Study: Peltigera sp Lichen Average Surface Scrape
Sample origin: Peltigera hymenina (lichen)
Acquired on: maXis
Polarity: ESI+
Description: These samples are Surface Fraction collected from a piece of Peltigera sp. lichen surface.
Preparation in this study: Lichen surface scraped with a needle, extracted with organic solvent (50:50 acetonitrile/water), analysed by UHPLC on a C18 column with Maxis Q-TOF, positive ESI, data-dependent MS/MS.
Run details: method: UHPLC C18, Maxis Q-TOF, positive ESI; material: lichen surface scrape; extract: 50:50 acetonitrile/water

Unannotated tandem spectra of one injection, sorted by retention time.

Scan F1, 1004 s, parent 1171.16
peak 127.11 / 33,
peak 224.66 / 34,
peak 264.57 / 46,
peak 283.34 / 37,
peak 357.71 / 35,
peak 367.12 / 37,
peak 405.13 / 34,
peak 535.99 / 37,
peak 545.69 / 44,
peak 571.97 / 39,
peak 597.08 / 1000,
peak 598.08 / 597,
peak 598.31 / 41,
peak 599.09 / 138,
peak 679.10 / 36,
peak 1093.14 / 35,
peak 1122.57 / 34,
peak 1126.92 / 42

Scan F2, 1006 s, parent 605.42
peak 125.09 / 101,
peak 174.08 / 103,
peak 183.18 / 132,
peak 194.11 / 114,
peak 261.21 / 90,
peak 288.06 / 103,
peak 344.24 / 103,
peak 349.17 / 88,
peak 379.22 / 86,
peak 396.57 / 118,
peak 431.20 / 110,
peak 437.06 / 86,
peak 547.32 / 121,
peak 587.40 / 88,
peak 588.55 / 92,
peak 603.31 / 101,
peak 603.48 / 105,
peak 605.42 / 1000

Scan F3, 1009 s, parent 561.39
peak 93.45 / 72,
peak 206.19 / 57,
peak 263.17 / 59,
peak 264.51 / 61,
peak 305.25 / 64,
peak 345.89 / 56,
peak 353.34 / 57,
peak 384.25 / 55,
peak 450.21 / 56,
peak 451.13 / 52,
peak 465.24 / 52,
peak 491.30 / 55,
peak 502.82 / 76,
peak 511.21 / 83,
peak 526.31 / 63,
peak 559.66 / 79,
peak 561.33 / 53,
peak 561.40 / 1000

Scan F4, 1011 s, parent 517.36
peak 113.97 / 69,
peak 126.00 / 54,
peak 236.72 / 59,
peak 244.52 / 69,
peak 262.55 / 60,
peak 293.80 / 62,
peak 329.26 / 55,
peak 376.18 / 54,
peak 379.90 / 60,
peak 388.37 / 67,
peak 425.37 / 55,
peak 476.98 / 76,
peak 478.34 / 55,
peak 489.73 / 65,
peak 499.81 / 80,
peak 515.20 / 56,
peak 517.27 / 58,
peak 517.37 / 1000

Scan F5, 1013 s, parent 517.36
peak 48.12 / 38,
peak 129.98 / 43,
peak 150.43 / 44,
peak 173.07 / 62,
peak 185.03 / 41,
peak 209.04 / 44,
peak 247.23 / 44,
peak 278.37 / 44,
peak 293.06 / 38,
peak 313.24 / 50,
peak 346.23 / 39,
peak 397.47 / 44,
peak 477.21 / 40,
peak 477.83 / 38,
peak 490.15 / 38,
peak 510.45 / 40,
peak 517.17 / 42,
peak 517.37 / 1000

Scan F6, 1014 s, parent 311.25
peak 104.00 / 53,
peak 112.76 / 46,
peak 152.23 / 52,
peak 159.80 / 49,
peak 168.96 / 45,
peak 172.36 / 46,
peak 217.99 / 47,
peak 221.15 / 62,
peak 222.15 / 46,
peak 222.70 / 48,
peak 257.80 / 47,
peak 269.19 / 54,
peak 293.10 / 50,
peak 309.13 / 77,
peak 309.20 / 1000,
peak 311.13 / 58,
peak 311.25 / 686,
peak 311.38 / 54

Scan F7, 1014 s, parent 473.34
peak 133.09 / 41,
peak 139.97 / 58,
peak 172.71 / 47,
peak 173.08 / 48,
peak 187.07 / 42,
peak 191.68 / 47,
peak 200.94 / 48,
peak 202.12 / 43,
peak 240.89 / 43,
peak 246.99 / 41,
peak 303.61 / 41,
peak 329.25 / 45,
peak 389.02 / 109,
peak 391.01 / 65,
peak 462.93 / 42,
peak 471.37 / 41,
peak 472.99 / 50,
peak 473.34 / 1000

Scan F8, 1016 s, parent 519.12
peak 51.33 / 86,
peak 56.20 / 91,
peak 61.41 / 91,
peak 142.05 / 88,
peak 155.93 / 88,
peak 165.06 / 109,
peak 173.02 / 328,
peak 187.04 / 1000,
peak 188.04 / 218,
peak 205.05 / 161,
peak 221.01 / 95,
peak 264.99 / 91,
peak 321.98 / 86,
peak 337.07 / 184,
peak 500.08 / 112,
peak 516.99 / 86,
peak 517.37 / 377,
peak 519.14 / 116

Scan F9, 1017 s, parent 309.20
peak 72.49 / 32,
peak 111.03 / 27,
peak 123.24 / 31,
peak 165.05 / 61,
peak 202.51 / 28,
peak 209.01 / 28,
peak 223.16 / 40,
peak 266.67 / 27,
peak 268.05 / 49,
peak 277.43 / 32,
peak 294.63 / 30,
peak 305.04 / 27,
peak 306.17 / 35,
peak 307.16 / 72,
peak 307.27 / 32,
peak 309.10 / 38,
peak 309.13 / 33,
peak 309.20 / 1000

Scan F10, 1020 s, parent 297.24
peak 64.53 / 34,
peak 65.43 / 35,
peak 96.29 / 33,
peak 126.84 / 32,
peak 151.04 / 33,
peak 165.06 / 182,
peak 181.02 / 33,
peak 192.28 / 38,
peak 202.81 / 33,
peak 222.09 / 36,
peak 227.02 / 33,
peak 228.98 / 64,
peak 229.99 / 35,
peak 232.09 / 33,
peak 266.99 / 33,
peak 280.01 / 43,
peak 284.89 / 38,
peak 297.24 / 1000

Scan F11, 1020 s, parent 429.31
peak 52.29 / 67,
peak 72.94 / 64,
peak 103.95 / 73,
peak 121.06 / 61,
peak 142.99 / 85,
peak 185.10 / 64,
peak 227.97 / 66,
peak 236.08 / 71,
peak 265.16 / 71,
peak 268.04 / 82,
peak 289.29 / 70,
peak 299.28 / 63,
peak 329.25 / 93,
peak 397.23 / 86,
peak 415.23 / 77,
peak 418.88 / 76,
peak 429.22 / 64,
peak 429.32 / 1000

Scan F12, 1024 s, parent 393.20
peak 127.80 / 56,
peak 135.25 / 46,
peak 157.11 / 62,
peak 191.02 / 50,
peak 221.14 / 60,
peak 235.14 / 47,
peak 249.10 / 56,
peak 264.00 / 47,
peak 264.20 / 75,
peak 265.18 / 53,
peak 276.19 / 94,
peak 277.19 / 48,
peak 329.24 / 47,
peak 384.77 / 52,
peak 391.28 / 75,
peak 393.21 / 1000,
peak 393.29 / 67,
peak 393.33 / 97

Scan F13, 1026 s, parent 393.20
peak 65.36 / 78,
peak 94.22 / 54,
peak 94.49 / 54,
peak 96.40 / 61,
peak 168.73 / 54,
peak 237.17 / 60,
peak 239.56 / 58,
peak 271.54 / 63,
peak 276.19 / 140,
peak 277.19 / 112,
peak 296.26 / 65,
peak 307.82 / 60,
peak 329.24 / 85,
peak 374.30 / 77,
peak 390.06 / 55,
peak 393.06 / 61,
peak 393.21 / 1000,
peak 393.33 / 82

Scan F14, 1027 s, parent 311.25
peak 117.78 / 89,
peak 151.40 / 85,
peak 155.46 / 75,
peak 156.99 / 77,
peak 163.53 / 70,
peak 186.07 / 75,
peak 213.29 / 89,
peak 228.85 / 82,
peak 250.12 / 85,
peak 275.06 / 67,
peak 284.93 / 74,
peak 285.90 / 72,
peak 293.20 / 69,
peak 298.72 / 94,
peak 309.13 / 139,
peak 309.20 / 281,
peak 311.18 / 65,
peak 311.25 / 1000

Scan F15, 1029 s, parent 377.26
peak 95.08 / 43,
peak 161.63 / 42,
peak 174.82 / 67,
peak 177.27 / 49,
peak 195.12 / 45,
peak 196.59 / 43,
peak 241.91 / 45,
peak 296.49 / 41,
peak 296.98 / 41,
peak 306.15 / 50,
peak 309.20 / 41,
peak 320.84 / 50,
peak 336.09 / 41,
peak 350.67 / 47,
peak 356.86 / 44,
peak 374.15 / 50,
peak 377.27 / 1000,
peak 377.32 / 136

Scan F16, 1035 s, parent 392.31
peak 101.04 / 333,
peak 122.06 / 426,
peak 155.09 / 496,
peak 211.40 / 333,
peak 220.16 / 284,
peak 221.13 / 305,
peak 236.16 / 333,
peak 253.07 / 284,
peak 262.17 / 390,
peak 263.17 / 369,
peak 272.57 / 347,
peak 278.20 / 319,
peak 302.85 / 383,
peak 305.21 / 362,
peak 351.15 / 284,
peak 351.66 / 347,
peak 386.78 / 333,
peak 392.31 / 1000

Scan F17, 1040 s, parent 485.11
peak 103.40 / 73,
peak 205.18 / 86,
peak 281.30 / 77,
peak 299.51 / 77,
peak 312.49 / 77,
peak 357.35 / 75,
peak 370.25 / 79,
peak 423.72 / 75,
peak 442.30 / 110,
peak 442.35 / 86,
peak 466.43 / 73,
peak 482.28 / 96,
peak 482.80 / 82,
peak 483.28 / 155,
peak 483.33 / 75,
peak 485.11 / 1000,
peak 485.30 / 96,
peak 485.34 / 75

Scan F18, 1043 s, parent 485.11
peak 83.67 / 31,
peak 144.87 / 34,
peak 302.72 / 32,
peak 324.46 / 31,
peak 331.88 / 31,
peak 401.27 / 31,
peak 413.23 / 31,
peak 432.21 / 31,
peak 450.60 / 37,
peak 453.29 / 33,
peak 465.37 / 47,
peak 466.64 / 32,
peak 469.56 / 37,
peak 476.95 / 37,
peak 482.27 / 48,
peak 483.34 / 51,
peak 485.11 / 1000,
peak 485.33 / 38

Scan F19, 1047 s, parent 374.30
peak 115.84 / 475,
peak 154.35 / 515,
peak 160.93 / 386,
peak 191.66 / 396,
peak 234.15 / 396,
peak 244.73 / 446,
peak 256.92 / 574,
peak 287.03 / 475,
peak 300.05 / 604,
peak 305.15 / 406,
peak 306.16 / 535,
peak 314.38 / 416,
peak 317.31 / 396,
peak 331.24 / 416,
peak 360.78 / 426,
peak 372.34 / 465,
peak 374.25 / 544,
peak 374.30 / 1000

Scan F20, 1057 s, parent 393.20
peak 108.11 / 55,
peak 112.73 / 49,
peak 149.02 / 142,
peak 167.03 / 89,
peak 194.92 / 49,
peak 197.97 / 46,
peak 216.18 / 46,
peak 238.41 / 51,
peak 262.17 / 46,
peak 273.15 / 56,
peak 279.16 / 49,
peak 323.29 / 47,
peak 328.17 / 48,
peak 337.27 / 51,
peak 347.30 / 46,
peak 356.00 / 51,
peak 375.30 / 72,
peak 393.21 / 1000

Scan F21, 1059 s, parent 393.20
peak 137.15 / 55,
peak 137.59 / 49,
peak 144.73 / 50,
peak 149.02 / 161,
peak 167.03 / 75,
peak 175.11 / 54,
peak 217.12 / 49,
peak 250.17 / 57,
peak 267.17 / 48,
peak 298.88 / 48,
peak 308.92 / 59,
peak 324.97 / 59,
peak 344.17 / 48,
peak 375.30 / 102,
peak 390.77 / 48,
peak 393.06 / 50,
peak 393.21 / 1000,
peak 393.30 / 59

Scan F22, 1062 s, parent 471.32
peak 48.67 / 79,
peak 145.06 / 71,
peak 185.98 / 74,
peak 200.86 / 74,
peak 243.12 / 89,
peak 265.96 / 80,
peak 315.11 / 103,
peak 321.16 / 69,
peak 401.25 / 82,
peak 402.30 / 84,
peak 403.32 / 84,
peak 422.84 / 89,
peak 438.26 / 74,
peak 469.28 / 79,
peak 469.33 / 154,
peak 469.40 / 105,
peak 471.09 / 80,
peak 471.33 / 1000

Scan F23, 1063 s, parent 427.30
peak 48.17 / 87,
peak 88.11 / 83,
peak 189.01 / 77,
peak 191.14 / 69,
peak 198.07 / 72,
peak 215.18 / 86,
peak 226.95 / 117,
peak 292.94 / 95,
peak 301.26 / 71,
peak 332.67 / 69,
peak 336.32 / 74,
peak 358.27 / 74,
peak 385.18 / 110,
peak 398.46 / 69,
peak 425.38 / 124,
peak 427.13 / 72,
peak 427.24 / 91,
peak 427.30 / 1000

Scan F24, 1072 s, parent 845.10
peak 137.10 / 74,
peak 158.97 / 79,
peak 177.15 / 94,
peak 226.94 / 77,
peak 329.01 / 89,
peak 380.16 / 95,
peak 384.54 / 77,
peak 418.44 / 77,
peak 423.25 / 69,
peak 437.49 / 69,
peak 575.10 / 77,
peak 575.84 / 72,
peak 580.84 / 70,
peak 752.75 / 74,
peak 754.06 / 85,
peak 841.59 / 72,
peak 845.10 / 1000,
peak 845.50 / 136

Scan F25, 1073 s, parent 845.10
peak 152.07 / 37,
peak 158.96 / 43,
peak 226.96 / 55,
peak 294.96 / 37,
peak 342.12 / 34,
peak 353.25 / 35,
peak 361.26 / 40,
peak 372.16 / 35,
peak 399.01 / 38,
peak 401.21 / 36,
peak 441.23 / 40,
peak 463.25 / 34,
peak 508.19 / 35,
peak 637.40 / 35,
peak 750.96 / 36,
peak 823.14 / 40,
peak 844.98 / 37,
peak 845.11 / 1000

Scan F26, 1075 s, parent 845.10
peak 77.68 / 48,
peak 185.90 / 47,
peak 204.92 / 55,
peak 223.02 / 46,
peak 226.95 / 99,
peak 229.14 / 46,
peak 299.19 / 59,
peak 353.88 / 50,
peak 385.18 / 45,
peak 416.39 / 43,
peak 420.06 / 42,
peak 435.15 / 43,
peak 439.14 / 47,
peak 561.31 / 41,
peak 582.63 / 45,
peak 668.31 / 44,
peak 704.11 / 41,
peak 845.11 / 1000

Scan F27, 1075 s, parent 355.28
peak 107.45 / 88,
peak 119.08 / 90,
peak 184.99 / 67,
peak 226.95 / 75,
peak 240.22 / 82,
peak 267.27 / 75,
peak 293.85 / 69,
peak 299.20 / 73,
peak 314.14 / 71,
peak 322.65 / 92,
peak 328.28 / 75,
peak 330.18 / 92,
peak 338.34 / 69,
peak 353.13 / 84,
peak 353.27 / 203,
peak 353.31 / 75,
peak 355.28 / 1000,
peak 355.34 / 109

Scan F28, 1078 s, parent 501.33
peak 216.12 / 98,
peak 226.91 / 104,
peak 226.95 / 268,
peak 242.20 / 104,
peak 252.89 / 100,
peak 294.94 / 110,
peak 320.86 / 154,
peak 339.25 / 108,
peak 374.43 / 100,
peak 374.94 / 106,
peak 376.94 / 106,
peak 441.27 / 98,
peak 456.91 / 172,
peak 459.20 / 104,
peak 467.29 / 112,
peak 499.29 / 118,
peak 499.36 / 247,
peak 501.34 / 1000

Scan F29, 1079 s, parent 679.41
peak 121.10 / 105,
peak 163.11 / 60,
peak 177.17 / 67,
peak 178.04 / 54,
peak 207.10 / 50,
peak 219.18 / 47,
peak 329.23 / 55,
peak 336.92 / 44,
peak 409.29 / 47,
peak 455.80 / 52,
peak 492.85 / 45,
peak 498.83 / 44,
peak 518.04 / 49,
peak 563.47 / 57,
peak 647.03 / 54,
peak 677.30 / 48,
peak 677.43 / 93,
peak 679.42 / 1000

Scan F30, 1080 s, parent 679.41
peak 93.66 / 22,
peak 226.95 / 21,
peak 298.67 / 32,
peak 361.43 / 26,
peak 362.93 / 22,
peak 389.25 / 20,
peak 420.84 / 22,
peak 474.94 / 21,
peak 537.49 / 30,
peak 546.32 / 20,
peak 610.82 / 24,
peak 643.37 / 23,
peak 649.73 / 20,
peak 664.47 / 21,
peak 677.42 / 68,
peak 677.51 / 34,
peak 677.59 / 29,
peak 679.42 / 1000

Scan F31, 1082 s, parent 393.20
peak 125.13 / 61,
peak 128.97 / 53,
peak 141.00 / 64,
peak 145.01 / 67,
peak 153.01 / 53,
peak 166.98 / 52,
peak 167.01 / 52,
peak 174.99 / 53,
peak 188.34 / 53,
peak 217.04 / 53,
peak 228.05 / 53,
peak 239.18 / 53,
peak 240.06 / 53,
peak 253.20 / 93,
peak 311.16 / 142,
peak 329.20 / 54,
peak 377.34 / 66,
peak 393.21 / 1000

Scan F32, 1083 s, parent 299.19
peak 48.16 / 53,
peak 72.52 / 36,
peak 101.84 / 37,
peak 136.12 / 32,
peak 148.13 / 32,
peak 191.01 / 35,
peak 201.08 / 32,
peak 213.55 / 45,
peak 221.73 / 33,
peak 254.20 / 33,
peak 256.06 / 35,
peak 271.08 / 36,
peak 281.41 / 33,
peak 283.17 / 37,
peak 284.19 / 33,
peak 297.24 / 57,
peak 297.27 / 35,
peak 299.20 / 1000

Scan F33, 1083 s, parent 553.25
peak 45.41 / 92,
peak 56.73 / 96,
peak 80.53 / 94,
peak 144.43 / 126,
peak 157.32 / 94,
peak 175.95 / 126,
peak 255.23 / 130,
peak 299.19 / 1000,
peak 300.19 / 96,
peak 347.90 / 92,
peak 419.18 / 90,
peak 419.26 / 115,
peak 455.83 / 92,
peak 549.33 / 92,
peak 550.29 / 92,
peak 550.43 / 92,
peak 553.25 / 828,
peak 553.37 / 111

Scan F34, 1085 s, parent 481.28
peak 178.13 / 90,
peak 203.04 / 72,
peak 209.17 / 94,
peak 225.14 / 258,
peak 298.67 / 85,
peak 321.33 / 138,
peak 355.23 / 101,
peak 356.23 / 122,
peak 417.52 / 90,
peak 421.36 / 176,
peak 441.27 / 75,
peak 461.43 / 293,
peak 462.43 / 149,
peak 476.92 / 75,
peak 479.44 / 664,
peak 479.51 / 74,
peak 481.29 / 1000,
peak 481.45 / 128

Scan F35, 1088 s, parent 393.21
peak 86.74 / 56,
peak 100.77 / 67,
peak 106.68 / 47,
peak 137.62 / 45,
peak 169.35 / 57,
peak 171.11 / 45,
peak 234.13 / 50,
peak 265.44 / 54,
peak 279.34 / 46,
peak 307.24 / 53,
peak 311.24 / 77,
peak 345.86 / 48,
peak 350.24 / 48,
peak 354.32 / 45,
peak 375.31 / 46,
peak 385.17 / 64,
peak 391.28 / 70,
peak 393.21 / 1000

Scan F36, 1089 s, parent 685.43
peak 226.96 / 116,
peak 247.14 / 93,
peak 248.83 / 125,
peak 251.13 / 108,
peak 263.12 / 104,
peak 280.90 / 106,
peak 285.36 / 91,
peak 287.19 / 170,
peak 353.28 / 110,
peak 385.22 / 100,
peak 441.71 / 100,
peak 550.80 / 104,
peak 615.49 / 98,
peak 650.42 / 120,
peak 667.62 / 93,
peak 683.59 / 122,
peak 685.44 / 1000,
peak 685.58 / 95

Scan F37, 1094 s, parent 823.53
peak 140.96 / 88,
peak 186.37 / 86,
peak 192.97 / 114,
peak 217.11 / 95,
peak 226.95 / 131,
peak 325.22 / 88,
peak 347.90 / 91,
peak 362.38 / 90,
peak 411.25 / 86,
peak 426.22 / 95,
peak 455.34 / 93,
peak 481.30 / 99,
peak 488.91 / 90,
peak 550.89 / 93,
peak 617.18 / 91,
peak 697.30 / 93,
peak 803.37 / 86,
peak 823.54 / 1000

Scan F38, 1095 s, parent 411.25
peak 104.73 / 61,
peak 149.14 / 75,
peak 156.77 / 60,
peak 168.10 / 70,
peak 237.22 / 66,
peak 246.74 / 67,
peak 246.93 / 76,
peak 251.17 / 67,
peak 267.12 / 61,
peak 297.26 / 78,
peak 301.27 / 73,
peak 349.21 / 67,
peak 370.28 / 63,
peak 387.30 / 85,
peak 395.35 / 70,
peak 409.22 / 60,
peak 410.99 / 67,
peak 411.25 / 1000

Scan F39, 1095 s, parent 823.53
peak 164.14 / 92,
peak 193.43 / 108,
peak 218.12 / 90,
peak 248.95 / 94,
peak 288.16 / 90,
peak 325.21 / 108,
peak 390.29 / 86,
peak 433.24 / 120,
peak 434.23 / 86,
peak 487.10 / 90,
peak 501.01 / 98,
peak 542.10 / 94,
peak 543.21 / 86,
peak 661.48 / 94,
peak 685.45 / 83,
peak 789.97 / 104,
peak 821.56 / 90,
peak 823.54 / 1000

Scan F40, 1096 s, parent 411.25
peak 123.03 / 84,
peak 127.54 / 97,
peak 127.71 / 82,
peak 129.98 / 72,
peak 175.15 / 95,
peak 205.19 / 70,
peak 252.16 / 93,
peak 272.55 / 75,
peak 284.13 / 82,
peak 301.25 / 79,
peak 375.30 / 89,
peak 394.79 / 74,
peak 408.33 / 103,
peak 409.18 / 184,
peak 409.31 / 77,
peak 411.25 / 1000,
peak 411.30 / 85,
peak 411.34 / 134

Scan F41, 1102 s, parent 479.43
peak 100.97 / 98,
peak 123.54 / 94,
peak 125.11 / 131,
peak 191.17 / 88,
peak 218.11 / 96,
peak 225.14 / 156,
peak 240.16 / 92,
peak 321.33 / 98,
peak 345.64 / 101,
peak 421.36 / 313,
peak 422.36 / 114,
peak 450.40 / 111,
peak 461.43 / 312,
peak 462.42 / 116,
peak 468.17 / 92,
peak 477.33 / 139,
peak 477.41 / 99,
peak 479.44 / 1000

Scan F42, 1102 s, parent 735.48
peak 95.37 / 81,
peak 117.35 / 73,
peak 123.12 / 81,
peak 164.01 / 82,
peak 173.09 / 79,
peak 226.95 / 99,
peak 236.15 / 71,
peak 287.19 / 85,
peak 313.17 / 87,
peak 329.23 / 71,
peak 362.94 / 120,
peak 474.37 / 109,
peak 484.40 / 84,
peak 575.37 / 85,
peak 694.94 / 78,
peak 731.99 / 129,
peak 735.49 / 1000,
peak 735.60 / 131

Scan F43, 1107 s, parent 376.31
peak 65.38 / 51,
peak 86.33 / 38,
peak 108.76 / 51,
peak 113.24 / 51,
peak 170.60 / 53,
peak 196.17 / 38,
peak 238.90 / 40,
peak 279.36 / 51,
peak 283.74 / 43,
peak 305.15 / 46,
peak 311.19 / 45,
peak 317.13 / 53,
peak 322.04 / 42,
peak 337.22 / 46,
peak 347.29 / 41,
peak 366.17 / 45,
peak 374.30 / 42,
peak 376.32 / 1000

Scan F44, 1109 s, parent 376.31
peak 57.98 / 41,
peak 61.86 / 32,
peak 62.77 / 39,
peak 117.27 / 38,
peak 130.18 / 35,
peak 188.10 / 33,
peak 203.04 / 34,
peak 203.17 / 36,
peak 215.79 / 35,
peak 225.04 / 37,
peak 247.21 / 36,
peak 260.90 / 35,
peak 317.20 / 39,
peak 319.62 / 43,
peak 329.24 / 32,
peak 337.14 / 37,
peak 365.50 / 35,
peak 376.32 / 1000

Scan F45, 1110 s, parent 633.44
peak 90.98 / 106,
peak 131.28 / 118,
peak 226.95 / 322,
peak 239.02 / 143,
peak 252.88 / 100,
peak 262.14 / 110,
peak 294.94 / 104,
peak 329.24 / 96,
peak 362.92 / 202,
peak 410.34 / 104,
peak 430.91 / 124,
peak 630.76 / 98,
peak 631.10 / 122,
peak 631.44 / 122,
peak 631.51 / 102,
peak 633.12 / 122,
peak 633.46 / 1000,
peak 633.54 / 128

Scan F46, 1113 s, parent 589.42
peak 95.85 / 57,
peak 249.10 / 69,
peak 283.26 / 65,
peak 332.44 / 61,
peak 379.23 / 60,
peak 388.86 / 53,
peak 411.38 / 56,
peak 412.36 / 65,
peak 417.14 / 56,
peak 441.50 / 56,
peak 451.34 / 66,
peak 451.96 / 53,
peak 465.40 / 55,
peak 520.30 / 56,
peak 585.87 / 58,
peak 586.56 / 53,
peak 589.35 / 122,
peak 589.43 / 1000

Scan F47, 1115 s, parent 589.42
peak 147.08 / 76,
peak 158.97 / 70,
peak 185.08 / 68,
peak 217.11 / 201,
peak 250.18 / 68,
peak 253.00 / 81,
peak 313.27 / 64,
peak 367.41 / 73,
peak 388.79 / 83,
peak 421.23 / 67,
peak 451.32 / 64,
peak 452.32 / 67,
peak 462.46 / 70,
peak 536.96 / 80,
peak 585.85 / 92,
peak 587.41 / 99,
peak 589.42 / 1000,
peak 589.53 / 92

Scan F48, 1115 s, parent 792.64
peak 124.03 / 67,
peak 200.94 / 53,
peak 273.18 / 55,
peak 320.87 / 50,
peak 325.21 / 53,
peak 372.72 / 52,
peak 407.19 / 51,
peak 451.31 / 89,
peak 454.41 / 55,
peak 455.31 / 1000,
peak 456.27 / 58,
peak 456.32 / 219,
peak 457.29 / 78,
peak 457.32 / 138,
peak 499.88 / 52,
peak 575.25 / 59,
peak 790.44 / 52,
peak 792.72 / 65

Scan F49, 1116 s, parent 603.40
peak 173.08 / 126,
peak 197.98 / 56,
peak 207.00 / 56,
peak 226.96 / 101,
peak 266.18 / 58,
peak 267.13 / 60,
peak 302.81 / 59,
peak 317.18 / 61,
peak 360.34 / 59,
peak 490.25 / 53,
peak 533.21 / 60,
peak 535.15 / 55,
peak 557.39 / 59,
peak 561.38 / 53,
peak 579.10 / 58,
peak 592.86 / 63,
peak 603.41 / 1000,
peak 603.50 / 80

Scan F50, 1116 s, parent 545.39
peak 63.13 / 45,
peak 93.88 / 57,
peak 157.11 / 48,
peak 205.06 / 59,
peak 252.87 / 57,
peak 270.97 / 64,
peak 290.69 / 54,
peak 378.96 / 45,
peak 401.59 / 58,
peak 471.24 / 47,
peak 491.49 / 49,
peak 508.13 / 55,
peak 520.53 / 50,
peak 523.04 / 48,
peak 536.40 / 56,
peak 543.12 / 54,
peak 543.39 / 125,
peak 545.40 / 1000

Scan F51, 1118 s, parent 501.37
peak 158.96 / 64,
peak 172.12 / 61,
peak 202.03 / 63,
peak 205.20 / 70,
peak 226.95 / 188,
peak 235.14 / 63,
peak 283.38 / 85,
peak 294.98 / 74,
peak 351.21 / 63,
peak 362.93 / 99,
peak 363.94 / 89,
peak 373.59 / 63,
peak 377.23 / 74,
peak 436.23 / 65,
peak 437.27 / 63,
peak 498.35 / 69,
peak 499.37 / 68,
peak 501.37 / 1000

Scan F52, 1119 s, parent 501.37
peak 117.92 / 44,
peak 158.96 / 113,
peak 181.05 / 40,
peak 208.77 / 68,
peak 226.95 / 135,
peak 257.13 / 42,
peak 308.20 / 40,
peak 320.86 / 48,
peak 358.15 / 39,
peak 360.32 / 63,
peak 362.93 / 101,
peak 437.24 / 39,
peak 456.83 / 45,
peak 461.34 / 40,
peak 463.13 / 44,
peak 481.02 / 43,
peak 499.36 / 54,
peak 501.38 / 1000

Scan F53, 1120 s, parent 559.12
peak 223.80 / 33,
peak 226.95 / 39,
peak 246.85 / 28,
peak 270.67 / 32,
peak 298.49 / 32,
peak 343.00 / 29,
peak 360.33 / 31,
peak 388.18 / 28,
peak 431.60 / 34,
peak 441.35 / 28,
peak 545.15 / 33,
peak 556.83 / 30,
peak 557.37 / 45,
peak 557.43 / 39,
peak 558.94 / 29,
peak 559.14 / 1000,
peak 559.38 / 697,
peak 559.46 / 43

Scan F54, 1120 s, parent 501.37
peak 90.20 / 56,
peak 158.96 / 55,
peak 169.16 / 64,
peak 200.03 / 55,
peak 214.49 / 58,
peak 215.95 / 57,
peak 226.95 / 177,
peak 227.95 / 95,
peak 362.76 / 56,
peak 362.93 / 76,
peak 364.91 / 56,
peak 377.24 / 56,
peak 413.27 / 58,
peak 450.89 / 67,
peak 499.28 / 58,
peak 499.37 / 70,
peak 501.38 / 1000,
peak 501.48 / 59

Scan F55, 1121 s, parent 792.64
peak 158.97 / 65,
peak 184.07 / 57,
peak 217.11 / 59,
peak 250.85 / 59,
peak 252.89 / 58,
peak 323.92 / 65,
peak 342.39 / 59,
peak 360.33 / 122,
peak 387.34 / 55,
peak 449.19 / 55,
peak 452.32 / 62,
peak 455.32 / 1000,
peak 456.32 / 374,
peak 457.33 / 74,
peak 524.82 / 62,
peak 701.34 / 57,
peak 776.71 / 57,
peak 792.47 / 64

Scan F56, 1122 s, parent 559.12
peak 214.36 / 31,
peak 217.11 / 31,
peak 223.16 / 28,
peak 350.42 / 34,
peak 360.33 / 30,
peak 373.12 / 33,
peak 421.23 / 30,
peak 423.32 / 27,
peak 445.72 / 27,
peak 474.28 / 36,
peak 518.07 / 27,
peak 522.63 / 27,
peak 534.15 / 33,
peak 555.84 / 27,
peak 556.36 / 31,
peak 556.43 / 43,
peak 559.13 / 1000,
peak 559.38 / 482

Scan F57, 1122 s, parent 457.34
peak 93.45 / 43,
peak 100.33 / 58,
peak 122.06 / 79,
peak 210.34 / 43,
peak 315.14 / 51,
peak 322.83 / 53,
peak 360.32 / 120,
peak 360.37 / 55,
peak 397.34 / 44,
peak 414.55 / 44,
peak 438.42 / 50,
peak 453.21 / 43,
peak 454.23 / 48,
peak 454.78 / 42,
peak 455.31 / 429,
peak 455.44 / 46,
peak 457.23 / 50,
peak 457.35 / 1000

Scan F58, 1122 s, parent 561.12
peak 177.53 / 27,
peak 226.96 / 45,
peak 308.77 / 30,
peak 321.29 / 27,
peak 329.04 / 31,
peak 475.44 / 31,
peak 479.85 / 26,
peak 519.23 / 28,
peak 540.63 / 25,
peak 556.96 / 28,
peak 557.86 / 25,
peak 558.96 / 26,
peak 559.13 / 1000,
peak 559.22 / 30,
peak 559.38 / 313,
peak 560.83 / 28,
peak 561.13 / 305,
peak 561.39 / 48

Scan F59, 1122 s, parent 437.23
peak 100.08 / 129,
peak 100.55 / 68,
peak 149.02 / 68,
peak 150.65 / 59,
peak 261.40 / 75,
peak 283.29 / 63,
peak 301.15 / 70,
peak 365.89 / 72,
peak 367.30 / 68,
peak 368.95 / 65,
peak 369.28 / 65,
peak 371.16 / 79,
peak 375.38 / 65,
peak 421.36 / 128,
peak 425.36 / 68,
peak 437.23 / 1000,
peak 437.31 / 87,
peak 437.37 / 71

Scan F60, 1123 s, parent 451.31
peak 151.93 / 71,
peak 269.14 / 87,
peak 286.05 / 64,
peak 293.30 / 76,
peak 313.20 / 64,
peak 324.51 / 76,
peak 347.19 / 67,
peak 349.39 / 67,
peak 372.76 / 92,
peak 390.19 / 81,
peak 395.86 / 82,
peak 407.33 / 79,
peak 412.06 / 87,
peak 430.28 / 67,
peak 434.93 / 69,
peak 448.28 / 77,
peak 449.31 / 89,
peak 451.32 / 1000

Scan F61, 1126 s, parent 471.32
peak 68.42 / 113,
peak 96.82 / 113,
peak 109.10 / 90,
peak 134.10 / 82,
peak 156.09 / 115,
peak 239.18 / 101,
peak 265.96 / 82,
peak 284.27 / 78,
peak 301.21 / 86,
peak 318.88 / 78,
peak 319.11 / 86,
peak 320.38 / 82,
peak 330.19 / 88,
peak 368.34 / 97,
peak 432.82 / 80,
peak 468.31 / 97,
peak 469.31 / 142,
peak 471.33 / 1000

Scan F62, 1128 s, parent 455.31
peak 175.02 / 75,
peak 177.17 / 89,
peak 189.17 / 93,
peak 191.18 / 79,
peak 211.69 / 77,
peak 239.13 / 93,
peak 277.09 / 73,
peak 305.19 / 81,
peak 320.90 / 75,
peak 323.18 / 72,
peak 329.51 / 77,
peak 397.37 / 108,
peak 414.27 / 75,
peak 437.36 / 73,
peak 438.38 / 85,
peak 452.25 / 77,
peak 453.20 / 75,
peak 455.31 / 1000

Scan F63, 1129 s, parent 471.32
peak 73.22 / 53,
peak 119.89 / 61,
peak 163.18 / 73,
peak 226.95 / 71,
peak 265.96 / 92,
peak 268.97 / 68,
peak 349.18 / 71,
peak 386.27 / 61,
peak 405.12 / 59,
peak 431.30 / 61,
peak 453.44 / 65,
peak 468.30 / 68,
peak 468.80 / 65,
peak 469.30 / 90,
peak 469.42 / 64,
peak 469.57 / 55,
peak 471.26 / 98,
peak 471.33 / 1000

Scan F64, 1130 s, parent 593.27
peak 47.77 / 70,
peak 89.43 / 66,
peak 147.12 / 82,
peak 173.08 / 79,
peak 189.02 / 70,
peak 212.21 / 69,
peak 377.63 / 69,
peak 441.30 / 134,
peak 460.24 / 110,
peak 461.24 / 72,
peak 533.25 / 213,
peak 534.25 / 135,
peak 535.27 / 72,
peak 562.85 / 83,
peak 565.32 / 83,
peak 590.40 / 85,
peak 591.51 / 73,
peak 593.28 / 1000

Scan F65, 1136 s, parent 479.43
peak 72.38 / 141,
peak 131.49 / 109,
peak 152.09 / 109,
peak 154.05 / 115,
peak 170.82 / 115,
peak 274.13 / 119,
peak 321.33 / 244,
peak 352.19 / 139,
peak 421.36 / 111,
peak 423.27 / 109,
peak 432.37 / 113,
peak 439.14 / 121,
peak 461.42 / 476,
peak 461.50 / 105,
peak 462.42 / 433,
peak 463.43 / 129,
peak 479.28 / 119,
peak 479.44 / 1000

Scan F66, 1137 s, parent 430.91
peak 64.71 / 81,
peak 90.98 / 115,
peak 121.03 / 108,
peak 158.96 / 185,
peak 226.95 / 1000,
peak 227.58 / 103,
peak 227.96 / 76,
peak 239.74 / 95,
peak 272.82 / 85,
peak 292.51 / 79,
peak 331.14 / 85,
peak 336.32 / 79,
peak 340.36 / 79,
peak 360.50 / 97,
peak 368.69 / 124,
peak 423.84 / 77,
peak 428.28 / 126,
peak 429.32 / 124

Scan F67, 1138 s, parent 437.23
peak 52.41 / 79,
peak 90.07 / 101,
peak 129.11 / 103,
peak 184.89 / 146,
peak 217.10 / 87,
peak 222.19 / 89,
peak 301.29 / 134,
peak 315.76 / 98,
peak 350.63 / 92,
peak 357.35 / 279,
peak 369.20 / 130,
peak 371.16 / 87,
peak 397.30 / 91,
peak 420.38 / 77,
peak 421.31 / 98,
peak 435.39 / 72,
peak 437.23 / 1000,
peak 437.39 / 98

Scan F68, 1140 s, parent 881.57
peak 57.70 / 76,
peak 63.00 / 73,
peak 112.96 / 97,
peak 208.82 / 79,
peak 217.10 / 1000,
peak 218.10 / 183,
peak 226.95 / 96,
peak 250.18 / 150,
peak 362.93 / 76,
peak 437.07 / 76,
peak 489.30 / 81,
peak 497.91 / 91,
peak 547.19 / 72,
peak 709.15 / 81,
peak 741.87 / 82,
peak 879.75 / 99,
peak 881.58 / 483,
peak 881.75 / 102

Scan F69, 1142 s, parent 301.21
peak 56.48 / 42,
peak 57.29 / 62,
peak 95.94 / 46,
peak 112.30 / 60,
peak 135.26 / 48,
peak 149.14 / 46,
peak 163.00 / 49,
peak 203.36 / 56,
peak 221.86 / 72,
peak 226.83 / 54,
peak 258.16 / 58,
peak 258.25 / 50,
peak 275.29 / 56,
peak 284.14 / 48,
peak 299.22 / 53,
peak 299.33 / 46,
peak 301.14 / 248,
peak 301.21 / 1000

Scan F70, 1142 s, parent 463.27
peak 170.08 / 50,
peak 198.15 / 50,
peak 226.95 / 51,
peak 261.13 / 54,
peak 285.13 / 52,
peak 349.21 / 47,
peak 355.23 / 123,
peak 389.33 / 47,
peak 391.37 / 53,
peak 393.21 / 115,
peak 400.13 / 65,
peak 415.19 / 51,
peak 425.46 / 55,
peak 438.53 / 48,
peak 441.81 / 56,
peak 461.37 / 60,
peak 463.07 / 51,
peak 463.28 / 1000

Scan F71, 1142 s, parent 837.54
peak 87.01 / 106,
peak 148.63 / 86,
peak 173.08 / 208,
peak 179.51 / 88,
peak 221.17 / 236,
peak 250.18 / 301,
peak 262.20 / 99,
peak 266.18 / 148,
peak 362.30 / 137,
peak 408.30 / 391,
peak 409.31 / 151,
peak 434.28 / 93,
peak 455.28 / 357,
peak 455.32 / 345,
peak 456.30 / 147,
peak 774.37 / 91,
peak 833.73 / 103,
peak 837.55 / 1000

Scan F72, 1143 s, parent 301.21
peak 58.11 / 36,
peak 61.74 / 38,
peak 83.01 / 60,
peak 113.14 / 43,
peak 123.11 / 46,
peak 133.09 / 62,
peak 155.33 / 35,
peak 189.25 / 42,
peak 198.38 / 43,
peak 235.13 / 43,
peak 258.25 / 38,
peak 280.05 / 34,
peak 283.17 / 71,
peak 284.19 / 39,
peak 299.11 / 34,
peak 299.19 / 39,
peak 301.14 / 57,
peak 301.21 / 1000

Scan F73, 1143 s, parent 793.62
peak 70.79 / 90,
peak 116.46 / 101,
peak 164.11 / 106,
peak 178.11 / 95,
peak 206.14 / 102,
peak 220.16 / 186,
peak 221.17 / 597,
peak 222.17 / 138,
peak 236.16 / 138,
peak 249.17 / 143,
peak 250.18 / 574,
peak 251.18 / 153,
peak 266.17 / 325,
peak 362.30 / 263,
peak 363.30 / 183,
peak 408.31 / 1000,
peak 409.31 / 270,
peak 793.53 / 756

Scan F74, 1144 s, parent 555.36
peak 70.13 / 51,
peak 126.83 / 57,
peak 146.12 / 49,
peak 173.08 / 263,
peak 217.10 / 60,
peak 236.93 / 62,
peak 301.21 / 1000,
peak 301.98 / 49,
peak 302.21 / 148,
peak 303.22 / 57,
peak 347.26 / 53,
peak 420.33 / 51,
peak 455.31 / 54,
peak 456.31 / 50,
peak 495.34 / 99,
peak 538.35 / 52,
peak 553.38 / 82,
peak 555.37 / 184
